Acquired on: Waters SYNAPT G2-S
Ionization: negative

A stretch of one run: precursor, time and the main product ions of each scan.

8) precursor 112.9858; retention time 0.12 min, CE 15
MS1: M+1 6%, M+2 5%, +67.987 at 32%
59.982 <100>

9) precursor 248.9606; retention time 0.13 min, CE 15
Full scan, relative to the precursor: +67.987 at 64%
136.919 <65>
138.919 <100>
152.918 <70>
155.919 <70>
168.863 <78>

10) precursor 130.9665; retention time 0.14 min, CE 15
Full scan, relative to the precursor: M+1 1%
95.018 <100>
113.942 <85>

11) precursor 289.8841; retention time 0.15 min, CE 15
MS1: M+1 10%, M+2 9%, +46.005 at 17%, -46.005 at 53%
86.977 <50>
186.875 <53>
225.867 <44>
227.848 <100>
227.864 <62>
245.855 <50>

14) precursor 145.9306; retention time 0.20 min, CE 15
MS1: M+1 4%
71.895 <100>

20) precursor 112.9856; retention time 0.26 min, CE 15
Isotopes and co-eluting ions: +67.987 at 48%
59.803 <100>

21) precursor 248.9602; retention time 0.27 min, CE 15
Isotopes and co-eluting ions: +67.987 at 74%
136.914 <23>
136.919 <59>
194.799 <98>
202.919 <100>

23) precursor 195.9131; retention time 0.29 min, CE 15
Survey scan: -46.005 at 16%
93.033 <100>

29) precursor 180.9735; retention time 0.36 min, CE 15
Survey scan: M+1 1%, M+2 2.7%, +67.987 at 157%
136.951 <100>

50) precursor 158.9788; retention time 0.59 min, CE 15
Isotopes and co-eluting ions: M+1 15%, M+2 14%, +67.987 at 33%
70.999 <43>
86.994 <68>
114.987 <100>
143.133 <92>

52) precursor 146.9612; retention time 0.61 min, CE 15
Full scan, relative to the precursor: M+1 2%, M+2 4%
102.969 <100>

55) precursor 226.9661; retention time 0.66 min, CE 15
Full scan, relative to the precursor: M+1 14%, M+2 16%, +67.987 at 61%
136.923 <100>
151.056 <26>
152.918 <49>
157.193 <16>

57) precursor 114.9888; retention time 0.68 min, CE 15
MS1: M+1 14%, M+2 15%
115.040 <100>

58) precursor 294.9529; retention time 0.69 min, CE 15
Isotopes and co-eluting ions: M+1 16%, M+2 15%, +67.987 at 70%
92.928 <68>
94.926 <100>
96.920 <16>
96.923 <6>
104.954 <33>
110.071 <9>
118.942 <18>
124.003 <10>
155.049 <25>
168.077 <12>
176.908 <10>
178.897 <16>
239.115 <49>

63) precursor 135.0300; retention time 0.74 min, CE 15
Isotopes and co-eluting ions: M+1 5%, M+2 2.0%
80.965 <68>
135.027 <100>

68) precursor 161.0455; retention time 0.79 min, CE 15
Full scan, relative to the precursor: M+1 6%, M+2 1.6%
97.029 <100>

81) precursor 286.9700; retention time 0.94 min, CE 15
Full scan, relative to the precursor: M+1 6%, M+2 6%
78.036 <2>
79.958 <2>
87.007 <2>
96.022 <4>
96.961 <5>
100.042 <3>
111.007 <3>
124.014 <14>
125.924 <2>
125.960 <2>
135.914 <2>
148.042 <3>
155.081 <3>
155.950 <6>
163.077 <2>
167.021 <100>
167.102 <2>
167.886 <2>
168.025 <5>
168.887 <2>
169.024 <4>
189.066 <3>
191.022 <7>
206.841 <2>
222.837 <2>
222.842 <3>
240.875 <2>
241.003 <2>

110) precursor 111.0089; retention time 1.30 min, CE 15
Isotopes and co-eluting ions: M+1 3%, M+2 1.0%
85.416 <100>

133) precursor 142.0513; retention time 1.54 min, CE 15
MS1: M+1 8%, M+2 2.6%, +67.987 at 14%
83.452 <91>
89.595 <68>
142.053 <100>

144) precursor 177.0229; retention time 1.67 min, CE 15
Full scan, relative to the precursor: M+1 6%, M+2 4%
77.008 <17>
96.021 <12>
99.996 <8>
110.035 <14>
110.885 <7>
118.029 <11>
124.020 <35>
137.023 <16>
137.047 <20>
138.030 <100>
138.033 <60>
149.046 <9>
152.139 <20>
172.907 <7>
177.022 <8>

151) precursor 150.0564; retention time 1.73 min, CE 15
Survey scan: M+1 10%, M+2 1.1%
107.038 <74>
108.022 <16>
108.040 <16>
108.046 <37>
118.030 <11>
134.024 <31>
150.054 <100>
150.059 <22>

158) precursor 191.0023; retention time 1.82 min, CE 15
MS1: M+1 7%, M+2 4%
74.989 <19>
83.051 <85>
87.009 <18>
93.034 <20>
111.045 <39>
111.048 <100>
112.012 <55>
124.018 <33>
125.059 <36>
146.938 <18>
150.094 <23>
161.026 <36>

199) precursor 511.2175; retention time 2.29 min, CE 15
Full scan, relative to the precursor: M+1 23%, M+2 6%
113.024 <1>
119.051 <4>
121.066 <17>
122.069 <2>
161.026 <1>
165.056 <27>
166.060 <2>
245.013 <100>
246.016 <7>
247.009 <2>
266.995 <14>
335.077 <1>
335.185 <19>
336.189 <6>
511.218 <4>

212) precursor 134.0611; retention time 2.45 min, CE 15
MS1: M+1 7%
77.040 <100>
134.063 <46>

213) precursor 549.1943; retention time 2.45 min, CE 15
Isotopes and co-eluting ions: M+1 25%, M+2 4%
109.028 <7>
113.025 <9>
138.057 <9>
145.062 <28>
163.075 <47>
205.050 <9>
207.066 <100>
208.070 <8>
230.987 <12>
231.076 <8>
234.012 <8>
240.136 <11>
241.071 <14>
257.061 <10>
257.164 <7>
263.023 <9>
263.101 <16>
267.153 <7>
285.050 <11>
287.023 <98>
288.031 <12>
347.164 <9>
347.171 <7>
355.025 <8>
356.146 <10>
366.296 <9>
518.226 <14>
549.195 <10>

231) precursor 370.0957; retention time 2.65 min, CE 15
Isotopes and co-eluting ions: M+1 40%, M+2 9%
85.029 <25>
109.031 <55>
115.007 <24>
130.086 <34>
135.050 <31>
137.051 <28>
149.025 <31>
149.059 <28>
150.064 <45>
151.076 <67>
159.047 <24>
161.060 <64>
174.060 <27>
193.036 <37>
193.045 <27>
193.051 <100>
195.067 <55>
195.091 <31>
195.103 <32>
197.080 <37>
198.066 <26>
250.141 <27>
288.127 <35>
289.123 <61>
290.140 <68>
292.145 <37>
370.093 <55>
370.101 <35>

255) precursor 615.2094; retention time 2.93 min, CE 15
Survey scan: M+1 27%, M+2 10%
85.031 <3>
107.050 <9>
181.794 <1>
187.007 <100>
188.010 <10>
189.004 <4>
256.920 <2>
263.007 <1>
278.013 <1>
289.814 <2>
315.659 <1>
333.160 <1>
348.987 <1>
363.057 <1>
373.064 <1>
377.078 <4>
377.087 <9>
378.085 <3>
392.000 <1>
416.011 <1>
426.027 <1>
455.045 <1>
456.186 <2>
457.045 <3>
517.213 <2>
536.995 <1>
538.980 <1>
580.263 <2>

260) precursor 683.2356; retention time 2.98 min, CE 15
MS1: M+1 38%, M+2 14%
80.968 <2>
107.049 <9>
179.115 <2>
187.007 <100>
188.003 <1>
188.008 <4>
189.003 <4>
189.009 <3>
216.028 <2>
220.067 <1>
261.160 <2>
290.069 <1>
294.991 <1>
383.998 <2>
396.997 <2>
397.007 <3>
397.998 <1>
398.007 <2>
405.207 <2>
406.907 <2>
426.187 <1>
457.089 <1>
459.168 <1>
499.350 <1>
522.762 <2>
617.098 <2>
637.002 <1>
640.075 <1>

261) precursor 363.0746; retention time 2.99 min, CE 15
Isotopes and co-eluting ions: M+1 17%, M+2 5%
116.930 <21>
127.038 <38>
131.036 <27>
135.042 <17>
139.041 <19>
144.058 <26>
152.047 <17>
163.039 <31>
165.087 <24>
167.036 <64>
182.058 <33>
183.053 <29>
185.115 <23>
187.086 <23>
191.033 <23>
207.066 <100>
216.067 <18>
223.083 <17>
224.108 <23>
235.064 <18>
251.005 <19>
271.085 <20>
283.112 <24>
296.958 <20>
318.990 <24>
319.190 <18>
319.196 <38>
363.074 <26>

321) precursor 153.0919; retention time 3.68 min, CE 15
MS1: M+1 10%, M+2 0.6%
56.053 <100>
